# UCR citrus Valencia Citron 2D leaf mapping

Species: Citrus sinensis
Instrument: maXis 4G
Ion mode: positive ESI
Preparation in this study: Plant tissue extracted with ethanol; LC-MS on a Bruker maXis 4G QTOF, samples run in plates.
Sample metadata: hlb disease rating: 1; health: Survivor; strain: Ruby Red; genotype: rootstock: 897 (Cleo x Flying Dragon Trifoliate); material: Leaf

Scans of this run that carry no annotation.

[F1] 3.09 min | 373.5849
85.030 4
147.046 8
153.018 42
185.062 5
194.995 4
201.008 4
203.029 6
221.039 10
225.009 5
237.028 6
259.056 4
261.045 8
269.035 4
273.076 100
274.080 16
275.043 5
311.053 6
347.035 6
365.059 11

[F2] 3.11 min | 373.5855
85.031 7
131.889 8
134.903 7
136.084 8
139.008 8
147.043 13
153.019 58
161.005 8
173.148 8
175.041 8
177.011 12
193.860 8
212.993 8
219.009 8
223.032 8
237.025 10
243.024 8
257.035 8
272.954 11
273.078 100
274.079 14
276.082 15
295.055 9
301.066 9
320.236 8
347.039 10
347.067 21
365.077 46

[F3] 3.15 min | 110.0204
82.998 20
87.005 88
96.010 100
98.016 19
99.016 46
105.015 39
107.987 17

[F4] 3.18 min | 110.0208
77.998 19
87.005 100
88.006 11
89.008 15
96.008 53
99.014 47
110.022 15

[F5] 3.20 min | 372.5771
121.033 14
129.044 8
148.050 8
149.093 11
165.091 10
170.991 11
175.150 10
203.021 9
207.073 7
210.095 9
211.026 12
214.004 9
242.896 7
268.015 8
271.064 100
272.066 27
273.061 8
282.888 8
291.041 14
294.102 11
300.055 8
318.073 11
326.009 14
335.106 12
338.997 10
345.030 19
347.064 10
349.073 16

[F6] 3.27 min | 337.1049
149.064 3
164.968 4
170.997 3
174.020 5
174.055 3
177.060 4
180.982 3
206.999 3
212.115 3
213.036 3
223.067 3
224.948 5
255.125 3
271.896 3
279.165 2
286.046 3
288.828 6
292.952 2
301.064 5
309.107 2
312.913 2
315.131 3
322.105 2
328.150 4
330.142 4
331.785 4
335.120 3
337.103 100

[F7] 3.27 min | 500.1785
85.029 14
121.029 9
139.074 8
145.072 12
145.105 12
159.118 8
163.076 10
166.049 61
198.948 9
201.122 8
207.101 12
208.107 10
215.025 8
218.136 12
252.125 100
259.095 12
260.106 10
272.082 11
278.101 11
316.053 14
326.903 10
359.131 9
370.128 11
430.859 10
454.915 20
467.143 12
481.821 9
494.128 9

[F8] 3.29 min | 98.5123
87.007 71
96.007 100
96.077 33

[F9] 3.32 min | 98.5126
81.032 28
87.004 100
96.012 96

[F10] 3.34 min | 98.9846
87.004 55
88.191 31
88.526 44
90.448 11
96.008 55
98.983 100

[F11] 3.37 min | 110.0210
87.005 100
96.010 67
97.010 13
99.012 14
105.002 11
110.020 16

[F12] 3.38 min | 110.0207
86.009 15
87.004 100
90.948 7
95.991 10
96.010 46
98.019 12
105.010 14
110.022 16

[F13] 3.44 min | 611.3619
95.086 17
111.079 18
137.131 14
149.136 18
153.135 14
155.141 18
165.125 15
169.122 12
177.058 14
203.170 14
207.070 14
245.304 13
273.262 15
274.270 11
279.273 13
291.273 31
298.292 12
307.262 27
309.282 29
310.280 14
327.291 100
328.297 47
343.286 30
345.303 20
408.126 13
480.069 17
539.327 19
575.438 12

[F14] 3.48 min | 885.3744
83.022 7
146.060 12
157.097 19
158.104 12
167.069 8
205.030 7
214.155 8
233.035 7
243.076 7
245.129 8
250.117 7
258.078 10
261.130 12
263.106 7
286.154 8
307.137 8
330.147 23
385.167 10
465.180 7
530.236 9
535.077 7
545.141 7
557.243 7
580.261 7
617.109 8
705.291 7
706.296 7
885.385 100

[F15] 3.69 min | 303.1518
81.030 9
81.077 9
84.957 7
159.050 6
162.073 9
176.058 8
177.023 7
184.960 8
199.083 7
205.025 9
209.099 9
210.105 12
217.107 7
221.036 10
222.016 7
241.125 9
249.124 18
250.951 9
256.101 11
257.111 11
259.103 10
267.207 6
274.901 7
277.848 7
281.151 13
292.110 6
294.037 12
303.152 100

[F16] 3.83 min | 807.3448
166.091 12
178.090 10
204.064 23
283.084 12
291.102 12
298.125 11
309.112 11
337.123 13
357.139 16
450.201 12
460.178 9
461.184 9
473.191 10
477.203 9
490.193 17
491.212 15
522.230 12
533.208 11
613.261 26
614.260 20
645.284 32
652.247 27
653.261 10
654.259 15
667.935 9
686.303 10
775.315 19
807.340 100

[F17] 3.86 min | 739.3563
125.074 6
127.042 4
155.084 5
159.093 13
167.081 4
170.059 5
171.091 5
212.104 6
217.096 5
252.129 5
256.144 6
353.183 5
450.245 4
500.240 4
500.274 8
507.276 6
518.273 4
539.178 4
545.258 6
597.322 6
614.332 4
615.321 4
625.323 4
642.290 4
643.304 5
682.331 4
711.360 7
739.362 100

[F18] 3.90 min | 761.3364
185.011 2
215.104 2
226.939 3
313.119 2
346.654 2
374.919 3
375.154 2
389.152 2
389.660 4
391.184 3
397.145 3
409.168 2
482.035 2
510.261 3
622.206 2
622.300 3
676.302 2
691.175 2
698.702 6
716.295 2
720.149 2
733.323 2
734.352 3
736.243 2
740.352 5
758.241 3
758.325 3
761.339 100

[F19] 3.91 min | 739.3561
120.085 3
126.052 3
129.053 4
155.084 3
195.118 2
212.139 3
238.146 2
256.146 6
284.140 4
287.094 7
359.170 3
371.214 2
398.213 2
403.178 3
456.220 4
495.272 4
517.259 3
592.284 3
593.184 3
610.296 2
614.286 2
625.316 2
641.215 2
642.310 8
643.301 3
711.360 5
721.340 3
739.356 100

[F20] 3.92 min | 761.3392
90.978 3
193.008 3
201.057 3
229.069 3
255.183 3
285.179 3
301.911 3
323.117 3
372.202 3
382.199 3
389.155 3
409.184 8
447.197 5
483.271 3
497.191 3
505.230 3
528.506 3
531.285 3
589.288 3
591.008 3
667.266 3
676.304 3
733.343 5
740.360 9
741.401 3
745.400 4
759.258 3
761.339 100

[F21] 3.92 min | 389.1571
99.080 6
129.052 7
130.069 8
131.066 6
155.079 5
197.055 6
203.016 6
260.061 4
289.183 6
292.276 3
293.930 7
295.846 6
305.149 6
312.106 4
313.016 4
322.968 8
326.094 6
330.049 4
332.136 3
332.842 4
338.114 8
340.129 6
347.159 7
353.093 5
371.095 7
377.187 6
387.197 4
389.155 100

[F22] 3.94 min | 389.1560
81.033 10
83.049 13
97.101 12
103.033 15
130.067 11
133.971 11
136.006 9
149.007 13
149.097 13
187.146 12
208.932 10
210.028 14
226.256 13
228.918 9
263.072 13
287.112 11
298.881 12
304.942 9
324.904 11
327.130 10
346.044 12
349.148 11
370.690 13
371.209 9
371.322 11
381.907 12
387.234 9
389.155 100

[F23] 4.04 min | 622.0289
120.090 4
161.135 7
227.995 5
247.936 7
267.945 8
287.949 5
288.013 4
308.915 4
329.950 5
329.978 4
351.967 7
353.952 4
356.966 8
376.910 4
413.976 4
415.975 8
433.981 4
455.958 6
475.976 4
477.990 15
500.990 4
523.826 4
540.008 9
541.015 5
542.805 4
558.012 6
600.324 4
622.029 100

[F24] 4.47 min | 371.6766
141.040 10
148.056 9
164.058 9
183.063 8
186.080 7
209.082 7
222.192 8
226.126 21
237.039 8
253.120 13
264.963 7
266.116 7
270.921 16
294.987 7
305.851 9
312.668 9
313.664 10
327.161 8
328.158 18
330.137 10
331.897 11
344.959 8
349.047 7
349.674 23
354.170 10
363.681 13
369.280 11
371.675 100

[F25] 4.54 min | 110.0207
78.001 14
87.005 100
96.010 27
99.014 13
99.948 8
100.936 8
105.015 11
108.019 15

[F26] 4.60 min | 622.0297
122.023 4
149.010 4
168.974 4
203.960 4
204.978 6
211.061 4
224.936 4
247.928 9
273.020 4
287.940 5
291.952 4
326.272 4
338.048 4
345.241 4
350.959 6
353.954 4
455.990 5
474.796 5
475.990 10
478.994 6
491.099 5
493.982 4
540.010 7
541.014 4
555.023 4
558.023 5
576.959 4
622.029 100

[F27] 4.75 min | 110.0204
87.007 100
96.005 36
97.008 18
99.014 20
105.014 25

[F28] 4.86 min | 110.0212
86.007 15
87.004 99
95.012 16
96.010 100
107.021 12
108.018 25
110.021 13

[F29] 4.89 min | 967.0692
201.123 8
317.086 7
321.922 6
341.927 6
384.862 8
411.238 6
522.561 7
526.900 8
563.959 6
565.963 6
567.656 6
600.597 6
613.717 6
633.359 6
658.963 10
672.227 7
678.947 6
692.815 6
698.640 6
699.044 7
790.015 7
896.679 6
902.791 6
921.907 8
922.012 100
922.229 8
923.005 26
925.006 11

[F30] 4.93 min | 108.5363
86.005 44
87.005 100
96.010 78
96.124 54

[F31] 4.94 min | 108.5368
87.005 27
89.508 11
96.009 20
97.507 11
97.516 15
98.512 100
105.505 6
105.522 6

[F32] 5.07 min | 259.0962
81.064 11
141.071 8
149.060 6
159.043 5
175.032 10
189.055 17
190.064 10
201.052 16
212.910 8
223.144 9
227.081 17
229.048 16
241.270 10
259.099 100

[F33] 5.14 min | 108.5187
87.008 100
94.007 24
96.011 31

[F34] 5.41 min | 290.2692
90.979 10
127.039 7
174.905 5
220.907 4
220.935 16
241.300 10
242.252 25
266.045 7
267.035 4
274.861 5
290.268 100

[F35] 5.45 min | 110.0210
78.000 19
79.018 8
87.006 100
88.004 7
88.025 5
90.948 6
96.010 46
96.118 7
97.012 7
98.012 7
99.002 10
105.014 10
106.007 7
107.021 7

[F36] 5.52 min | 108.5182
81.675 5
87.004 54
96.010 15
97.516 13
98.390 6
98.513 100

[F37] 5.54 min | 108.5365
77.997 19
87.004 100
96.003 13
105.019 13

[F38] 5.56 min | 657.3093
125.092 3
161.015 2
187.100 4
189.106 3
202.099 3
222.960 3
226.952 3
244.919 3
245.138 9
246.142 5
267.121 8
322.947 3
373.185 3
413.174 14
414.199 3
415.751 3
432.223 3
433.255 3
440.216 2
453.172 3
453.212 13
454.211 5
510.742 2
520.882 3
609.008 2
609.174 3
653.151 3
657.309 100

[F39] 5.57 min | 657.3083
136.011 4
169.090 4
187.094 13
243.064 6
245.146 5
255.134 5
306.998 5
328.940 7
338.106 6
374.185 4
398.881 4
399.164 5
413.163 9
414.186 7
452.685 7
453.206 11
454.219 8
455.168 4
484.823 4
485.155 4
486.733 5
490.836 5
501.794 6
527.070 4
572.410 5
608.888 7
610.767 6
657.311 100

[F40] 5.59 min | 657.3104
101.058 4
129.053 8
130.055 4
169.067 3
223.129 3
226.933 4
227.070 4
227.089 4
227.127 5
267.123 5
268.126 4
341.204 3
375.200 3
395.170 6
406.732 3
406.862 3
413.178 23
414.181 10
450.722 4
453.178 6
453.217 8
462.152 3
572.371 3
618.316 4
627.887 3
654.388 4
655.130 4
657.308 100

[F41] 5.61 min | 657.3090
102.064 3
128.952 5
153.093 3
169.089 4
187.098 3
212.938 3
245.108 3
246.145 9
267.114 3
280.918 4
285.132 6
310.034 3
313.952 3
331.929 4
337.105 3
413.177 12
414.147 3
415.226 3
470.765 4
472.807 4
480.864 4
500.881 4
518.920 3
532.733 4
591.733 3
595.947 4
622.063 3
657.313 100

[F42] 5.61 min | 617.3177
81.039 16
111.041 9
115.966 15
128.036 9
130.058 10
147.083 9
155.103 11
169.086 21
187.094 36
198.940 9
210.126 9
227.127 30
228.126 8
245.136 14
248.918 10
265.947 8
269.935 8
289.954 11
295.882 10
297.130 18
298.938 9
337.096 11
373.187 26
412.929 14
501.081 10
552.796 10
559.272 9
617.317 100

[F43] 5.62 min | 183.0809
84.962 3
97.971 4
105.035 35
106.040 2
113.965 7
115.922 3
141.959 5
142.961 5
159.050 2
159.970 11
177.986 3
183.082 100

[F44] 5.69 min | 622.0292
182.971 4
243.946 4
244.923 5
245.942 6
246.922 4
247.934 5
267.148 4
267.942 4
269.933 6
274.925 4
288.098 4
310.999 5
316.956 4
332.946 4
333.958 5
351.967 8
368.160 4
389.220 5
395.121 14
411.977 4
413.979 9
466.873 4
476.840 4
477.986 7
492.968 7
581.699 5
583.777 4
622.025 100

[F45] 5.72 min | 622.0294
206.970 4
208.048 4
208.967 4
210.919 10
226.915 4
231.915 4
245.936 16
261.984 4
290.928 6
307.951 5
311.952 4
337.139 4
341.965 4
376.979 4
379.042 5
393.975 4
411.981 4
455.969 9
457.975 4
475.990 8
477.998 5
489.023 4
499.035 4
540.035 4
550.782 4
552.971 4
558.006 5
622.032 100

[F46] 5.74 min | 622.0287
83.023 3
89.056 3
91.020 3
125.995 3
164.059 3
180.930 3
189.964 3
215.003 4
226.974 4
227.966 3
239.127 3
245.936 4
246.928 3
248.984 3
338.113 4
356.162 4
393.983 4
407.676 4
414.002 3
443.250 4
455.882 4
458.837 3
508.744 3
540.009 13
583.095 3
596.840 3
619.352 3
622.031 100

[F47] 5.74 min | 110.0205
78.001 16
86.008 12
87.004 100
90.006 9
96.011 81
97.011 10
98.014 8
99.011 22
105.013 10
106.014 11
107.011 11
110.018 16

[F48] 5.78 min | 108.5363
86.506 9
87.507 8
96.009 26
97.518 11
98.513 100

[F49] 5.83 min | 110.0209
87.005 100
88.004 17
96.009 57
96.090 22
99.013 45
106.016 12
108.017 14

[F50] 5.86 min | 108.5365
80.993 25
87.006 100
96.010 49
96.046 24
99.943 12
105.014 19

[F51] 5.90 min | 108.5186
85.997 31
86.981 46
87.005 100
96.008 100
105.013 87
